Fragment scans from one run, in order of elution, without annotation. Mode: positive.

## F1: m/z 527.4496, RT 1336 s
141.121	6
151.153	3
155.063	26
173.104	100
174.189	3
211.120	10
229.153	8
247.157	19
373.309	4
435.388	5
453.363	48
454.440	15
509.511	13

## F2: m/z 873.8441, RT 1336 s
211.138	6
247.232	5
345.412	10
373.305	10
401.393	15
403.463	27
419.353	6
435.436	4
453.399	12
509.468	11
527.386	100
528.475	25
593.458	7
665.568	9
691.769	5
699.875	20
700.895	10
701.820	15
702.773	9
717.816	5
719.837	4
735.742	4
747.761	6
777.630	6
791.755	5
797.660	7
798.720	5
799.693	6

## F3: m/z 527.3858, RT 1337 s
111.016	4
155.076	26
173.141	100
174.135	4
211.119	4
247.166	18
356.357	6
373.217	3
435.399	5
453.418	48
454.332	5
509.447	13

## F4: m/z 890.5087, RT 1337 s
521.681	4
527.266	4
549.523	67
550.738	8
591.670	4
603.499	4
639.907	4
641.695	4
663.271	5
669.939	4
725.635	6
737.979	46
738.959	8
755.806	4
805.486	4
814.915	9
825.670	3
845.930	10
852.732	4
860.704	4
861.658	4
869.730	10
871.184	40
871.807	100
872.843	28
873.735	73
879.966	4
888.599	24

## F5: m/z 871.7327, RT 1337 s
211.122	5
247.296	8
373.214	8
435.354	4
509.484	8
527.409	100
528.531	20
591.522	12
651.662	6
665.543	10
699.772	50
700.784	28
717.712	12
718.780	6
719.619	3
721.754	9
759.595	4
789.760	3
797.736	15
798.778	5
853.727	3

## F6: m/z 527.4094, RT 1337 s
155.142	25
173.051	100
211.098	4
229.067	10
247.134	17
248.147	3
277.173	4
373.391	6
435.518	4
453.328	45
454.394	14
509.534	16

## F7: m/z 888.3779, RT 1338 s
198.879	12
486.456	7
527.687	8
528.448	10
537.732	12
593.434	10
607.522	8
611.704	12
646.660	16
676.615	15
702.520	9
716.654	10
757.009	10
758.657	8
774.849	21
789.012	26
826.572	23
828.559	19
833.809	7
843.541	23
851.256	11
867.615	60
868.576	63
869.487	89
870.750	29
871.722	30
885.701	100
886.341	26

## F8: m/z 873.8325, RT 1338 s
210.988	4
247.314	4
345.360	12
347.425	5
401.482	17
404.466	5
435.366	5
453.331	10
509.510	9
527.443	100
528.480	25
591.452	5
593.647	6
651.587	4
665.559	8
691.601	5
699.728	22
700.786	11
701.792	11
702.871	7
717.724	6
719.754	4
721.658	4
777.733	5
791.687	7
792.677	4
797.808	6
799.964	6

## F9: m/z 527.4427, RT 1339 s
111.115	6
125.116	3
155.047	16
173.106	100
173.916	4
183.097	5
211.249	8
229.182	5
247.101	11
435.502	9
453.400	48
454.247	6
509.395	6

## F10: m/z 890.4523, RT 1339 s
395.434	3
527.463	4
549.536	48
737.833	25
738.756	6
817.969	4
845.608	4
870.335	8
871.649	59
872.715	68
873.804	100
887.982	8

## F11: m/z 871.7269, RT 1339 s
211.135	3
233.272	3
247.090	8
373.321	7
403.680	5
435.397	3
453.386	7
509.505	8
527.426	100
528.582	19
591.469	10
651.573	5
665.559	9
699.746	43
700.854	20
717.821	13
718.778	5
719.651	4
721.646	4
759.618	5
797.749	13
798.733	6
815.674	3
853.748	5

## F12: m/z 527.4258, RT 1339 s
127.063	6
168.947	4
173.107	100
183.058	4
211.189	6
229.117	3
247.067	17
373.379	6
435.287	5
452.355	3
453.346	51
454.533	9
509.459	7

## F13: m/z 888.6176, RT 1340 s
182.185	9
313.969	11
319.700	20
347.196	9
359.354	14
375.242	19
527.557	42
528.625	10
563.830	18
583.540	13
614.007	12
624.470	9
625.526	16
738.401	20
750.701	9
786.838	12
793.585	28
811.594	13
818.249	11
830.503	9
843.020	9
845.642	13
868.950	35
869.826	100
871.656	72
875.010	43
885.758	47
886.806	82

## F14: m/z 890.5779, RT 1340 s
549.532	21
737.833	7
871.862	21
872.770	100
873.817	48

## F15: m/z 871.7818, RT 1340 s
247.263	9
373.333	6
383.460	3
401.423	31
419.451	9
453.491	8
509.477	4
527.467	100
528.415	18
591.523	12
651.444	4
665.558	6
699.838	47
700.810	20
717.755	14
718.836	6
721.578	6
759.553	4
797.712	11
798.658	5
853.811	4

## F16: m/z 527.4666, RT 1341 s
155.168	32
173.192	100
211.231	6
247.130	12
337.405	3
435.492	5
453.316	43
454.449	8

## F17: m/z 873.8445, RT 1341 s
211.117	5
247.262	8
345.414	14
373.294	9
401.430	23
402.456	8
435.499	5
453.456	10
509.518	7
527.491	100
528.468	30
529.503	4
591.520	6
651.549	5
665.536	7
699.801	29
700.896	20
701.840	11
702.820	4
717.907	8
718.806	6
719.700	5
721.673	5
735.643	5
777.714	5
791.721	7
797.690	7
799.669	5

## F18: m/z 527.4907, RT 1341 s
111.038	8
141.118	3
155.154	36
173.126	100
174.051	5
199.072	4
211.258	5
229.143	7
247.130	32
337.364	10
373.437	6
374.212	4
435.290	11
453.508	75
454.536	5
509.464	9
510.417	9

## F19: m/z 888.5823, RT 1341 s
359.299	18
379.227	21
494.264	15
527.484	74
550.738	38
603.700	44
663.532	17
691.513	26
726.859	15
747.253	32
759.907	14
776.616	27
786.851	19
794.858	15
797.562	23
812.586	19
815.584	16
832.516	21
843.446	14
845.596	24
850.526	54
868.219	20
868.823	100
869.684	58
870.826	25
871.640	53
885.826	82
886.753	55

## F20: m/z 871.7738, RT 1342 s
211.066	4
233.243	4
247.282	7
344.668	4
373.310	6
435.329	4
453.422	11
509.500	7
525.267	5
527.430	100
528.572	23
573.513	5
591.522	10
592.704	4
593.573	4
651.582	8
665.480	8
699.848	47
700.888	23
717.675	12
718.825	5
721.656	6
722.662	3
759.628	5
797.817	18
798.765	6
815.847	4
853.817	4

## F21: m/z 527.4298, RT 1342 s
125.013	3
141.131	4
155.067	20
169.212	5
173.096	100
211.067	6
227.238	4
247.190	26
354.832	5
435.284	6
453.415	60
454.302	9
509.407	23

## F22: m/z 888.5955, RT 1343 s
515.363	10
527.532	35
547.534	10
558.525	6
570.732	10
588.270	10
589.702	7
642.074	32
644.509	6
668.148	8
684.569	11
687.119	10
691.703	6
725.781	6
774.942	10
811.120	8
814.903	11
830.751	9
843.388	20
852.788	11
867.739	10
868.572	14
869.223	22
869.947	20
870.683	28
871.745	100
886.004	15
886.693	34

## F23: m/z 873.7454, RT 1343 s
211.022	5
247.183	8
373.276	8
402.477	8
403.430	14
419.467	5
435.497	4
453.402	7
454.364	4
509.526	8
527.437	100
528.582	21
591.441	5
593.646	4
651.532	5
665.530	6
699.807	31
700.839	18
701.904	10
717.719	10
718.919	7
721.678	4
759.624	4
791.763	4
797.736	9
798.671	4
799.677	6
853.730	3

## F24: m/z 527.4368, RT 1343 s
155.198	29
173.104	100
211.070	5
229.186	9
247.188	16
373.308	6
453.431	55
454.325	8
509.517	10

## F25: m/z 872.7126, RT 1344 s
211.068	4
247.143	5
373.245	6
401.381	23
402.460	11
419.338	4
420.495	8
453.355	3
509.445	5
510.524	4
527.407	100
528.477	44
591.679	8
592.543	6
593.611	4
651.510	6
652.605	3
665.648	6
699.901	30
700.904	48
717.814	7
718.826	10
720.620	6
722.703	5
760.684	5
797.633	8
798.801	17
854.730	8

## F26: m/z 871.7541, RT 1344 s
211.147	4
247.077	7
343.379	8
373.314	6
401.449	31
402.472	9
419.449	9
453.425	6
509.485	8
510.486	3
527.423	100
528.450	20
591.538	15
592.635	4
651.585	7
665.512	5
699.811	48
700.717	19
705.580	3
717.742	10
718.838	5
721.625	8
745.655	3
759.663	4
797.668	12
798.721	6
853.522	6

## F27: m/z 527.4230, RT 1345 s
141.015	5
155.163	32
173.068	100
174.134	4
210.978	6
229.008	5
247.122	32
337.337	5
435.321	4
453.320	59
454.420	6
509.342	10

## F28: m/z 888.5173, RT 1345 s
353.348	15
380.674	13
404.711	17
417.818	24
426.298	15
502.765	19
525.505	17
527.563	76
528.628	18
547.659	14
563.608	16
603.572	16
649.626	16
809.315	17
810.801	28
814.124	26
831.455	13
833.778	26
843.671	16
846.702	15
851.560	27
867.772	38
868.888	74
869.627	67
871.128	22
871.742	100
885.814	81
886.855	53

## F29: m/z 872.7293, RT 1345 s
211.087	5
247.257	6
346.411	10
373.246	9
374.287	5
403.490	5
420.446	4
453.478	7
509.463	10
510.408	5
527.321	100
528.439	52
591.527	8
592.532	6
594.624	4
651.598	5
665.565	4
666.553	5
699.872	31
700.801	46
717.824	11
718.895	19
721.600	7
722.829	7
733.837	4
759.699	4
797.670	14
798.777	16

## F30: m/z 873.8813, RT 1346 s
211.170	7
247.203	8
373.255	8
401.429	29
402.429	8
435.407	5
453.424	8
509.462	10
527.472	100
528.474	30
529.496	5
591.435	8
592.550	4
593.466	6
651.507	4
665.588	7
699.833	36
700.867	16
701.807	7
717.803	12
718.877	7
719.736	5
721.634	7
722.584	4
791.526	4
797.708	10
798.766	7
799.649	4

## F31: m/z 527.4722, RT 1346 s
155.114	28
173.061	100
174.198	8
199.065	4
211.078	4
229.110	5
247.063	25
337.275	13
373.673	6
435.335	4
453.386	48
454.448	12
509.570	6
510.485	4

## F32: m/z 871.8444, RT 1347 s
211.209	4
219.280	4
247.256	6
343.405	8
373.272	7
401.421	38
453.437	7
509.506	7
525.491	4
527.444	100
528.470	20
591.437	15
592.516	5
651.487	4
665.503	7
699.803	52
700.902	20
717.721	12
718.779	5
719.676	4
721.648	7
733.596	4
745.679	5
759.618	6
797.684	16
798.768	8
815.752	4
853.851	4

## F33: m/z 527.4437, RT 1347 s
155.168	30
169.181	3
173.068	100
174.200	6
211.007	9
229.080	10
247.138	30
373.378	13
453.486	61
454.479	8
509.214	6

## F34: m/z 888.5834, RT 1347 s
491.204	7
527.492	25
529.240	3
548.543	4
645.087	3
665.705	6
691.717	3
713.562	3
807.750	3
814.752	4
827.951	4
830.970	4
844.670	5
851.546	5
852.632	6
868.990	11
871.269	37
871.895	100
885.981	26

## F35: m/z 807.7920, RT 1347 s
169.214	4
173.093	5
197.235	7
211.007	31
213.096	3
225.171	6
229.052	3
339.371	34
340.390	9
355.430	9
357.289	65
358.294	12
373.316	98
374.355	16
435.342	21
453.343	5
491.586	3
509.471	37
510.444	6
527.493	82
528.493	17
635.452	3
653.507	100
654.556	41
733.696	84
734.731	29
789.770	28
790.814	11

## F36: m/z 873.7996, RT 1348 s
211.151	5
219.242	5
233.270	4
247.184	7
343.383	9
373.401	8
401.384	31
402.471	7
435.405	4
453.336	8
509.430	7
527.462	100
528.486	29
529.482	4
591.485	8
593.397	6
665.525	6
699.805	32
700.826	18
701.810	9
717.749	11
718.776	6
719.763	5
721.599	6
759.511	4
791.732	4
797.679	9
798.829	8

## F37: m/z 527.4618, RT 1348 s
154.995	22
173.091	100
197.077	3
211.139	7
229.000	3
247.080	29
337.671	7
373.149	5
435.337	11
453.347	50
454.507	12
509.462	9

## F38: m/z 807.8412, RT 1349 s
169.157	4
173.105	4
197.121	9
211.109	33
339.313	21
355.319	8
357.295	64
373.342	85
374.402	8
435.383	17
436.432	4
453.461	3
491.454	4
509.401	23
510.388	4
527.403	65
528.456	17
635.591	3
653.644	100
654.744	32
733.598	78
734.786	32
789.678	28
790.665	8

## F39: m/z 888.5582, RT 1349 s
482.219	4
527.466	100
528.606	8
529.471	7
612.408	5
848.950	3
850.848	4
852.117	5
868.707	12
869.694	27
870.851	11
871.814	83
885.778	16
886.759	5

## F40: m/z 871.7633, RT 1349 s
211.007	5
219.179	5
233.178	5
247.219	9
373.354	6
403.492	7
419.513	8
435.405	3
453.400	6
509.525	6
525.440	7
527.433	100
528.530	18
591.591	17
592.557	5
593.577	6
651.575	8
665.443	7
699.721	45
700.756	22
717.797	11
718.806	6
721.031	4
721.769	5
733.669	3
759.687	6
797.733	11
798.830	6

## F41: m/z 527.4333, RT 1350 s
127.041	4
155.153	18
173.038	100
210.988	5
229.169	4
247.137	38
355.389	8
435.420	4
453.325	49
454.372	10
507.447	3
509.321	10

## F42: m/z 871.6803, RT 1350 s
233.127	4
235.265	4
247.309	9
435.419	6
453.477	3
509.530	8
525.348	22
527.508	100
573.711	3
591.526	34
592.661	5
593.502	9
651.647	6
665.705	7
698.013	3
699.022	3
699.838	34
717.534	10
718.139	7
721.968	6
733.770	4
745.636	8
759.749	5
797.718	25
815.939	5

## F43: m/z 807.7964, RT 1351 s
169.202	7
173.038	5
183.149	8
196.957	6
211.099	32
225.055	3
319.359	5
339.361	29
355.323	8
357.274	62
358.378	11
372.801	5
373.421	66
374.427	15
435.381	15
436.439	4
453.464	11
509.424	24
510.499	7
527.406	66
528.311	18
635.701	6
653.566	100
654.628	36
733.639	57
734.687	29
789.771	24
790.754	8

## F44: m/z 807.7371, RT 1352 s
168.889	3
173.135	4
183.108	6
197.168	11
211.101	33
223.116	4
224.935	5
229.125	4
280.830	3
337.406	24
340.394	7
357.389	62
373.352	50
374.294	5
435.420	16
453.362	5
509.475	13
527.415	74
528.427	6
635.624	3
653.562	100
654.605	7
733.623	59
734.681	12
789.727	20
790.689	5

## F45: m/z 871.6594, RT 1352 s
211.138	6
233.227	4
247.264	9
346.416	4
373.238	9
419.443	10
435.503	3
453.498	8
509.398	8
525.456	9
527.329	100
528.393	19
591.455	31
592.466	12
593.490	7
651.538	4
665.546	7
699.228	5
699.839	45
700.709	21
717.754	17
718.828	7
721.585	6
759.773	7
797.701	10
798.788	5
815.630	5
853.675	5

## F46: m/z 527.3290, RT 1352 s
155.064	27
166.972	3
173.182	100
211.205	8
247.139	26
435.365	7
453.463	30
454.236	7

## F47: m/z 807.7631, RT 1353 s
173.099	3
197.209	7
211.116	21
225.162	6
280.829	3
339.333	30
355.393	8
356.708	4
357.374	51
373.360	71
435.418	19
453.276	5
509.502	35
527.563	64
635.403	6
653.584	100
733.731	63
789.692	19

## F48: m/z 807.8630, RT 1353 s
173.090	4
179.145	3
183.216	6
196.945	6
211.014	28
225.193	4
338.412	3
339.349	26
340.388	6
355.333	9
357.320	58
358.417	12
373.332	78
435.331	16
453.299	8
509.512	30
510.450	5
527.513	70
528.515	18
635.600	4
653.540	100
654.587	35
733.695	66
734.648	23
789.727	23
790.734	9

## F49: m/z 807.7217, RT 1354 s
173.111	5
183.064	7
197.239	4
211.052	18
213.017	3
337.405	19
338.707	7
339.367	18
355.351	8
357.313	37
358.381	9
373.216	80
374.196	5
491.463	5
509.520	19
510.556	6
527.475	76
528.590	6
635.724	5
653.584	100
654.603	18
733.673	50
734.620	12
788.878	7
789.634	13
790.722	4

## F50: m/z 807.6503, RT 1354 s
183.111	4
197.156	7
211.201	28
221.169	3
229.011	3
337.399	17
357.370	74
373.315	67
435.527	14
453.394	10
509.469	26
527.369	79
635.677	8
653.649	100
733.706	64
789.687	28

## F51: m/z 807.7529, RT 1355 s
169.078	12
173.028	9
179.193	3
211.229	19
213.229	8
241.272	6
253.253	3
338.688	8
339.407	26
357.327	46
358.409	24
373.443	73
374.266	10
435.389	9
453.262	8
509.505	37
510.442	8
527.539	66
528.398	6
653.670	100
654.751	35
733.820	92
734.928	15
789.655	10
790.928	11

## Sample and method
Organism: Halalkaliarchaeum desulfuricum
Mass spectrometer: LTQ XL
Preparation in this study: Freeze-dried biomass extracted by modified Bligh-Dyer, redissolved in hexane:isopropanol:water, analysed by normal-phase HPLC-ion trap MS (LTQ XL).
This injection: setting: hypersaline lake isolate; material: archaeal biomass lipid extract
Dataset: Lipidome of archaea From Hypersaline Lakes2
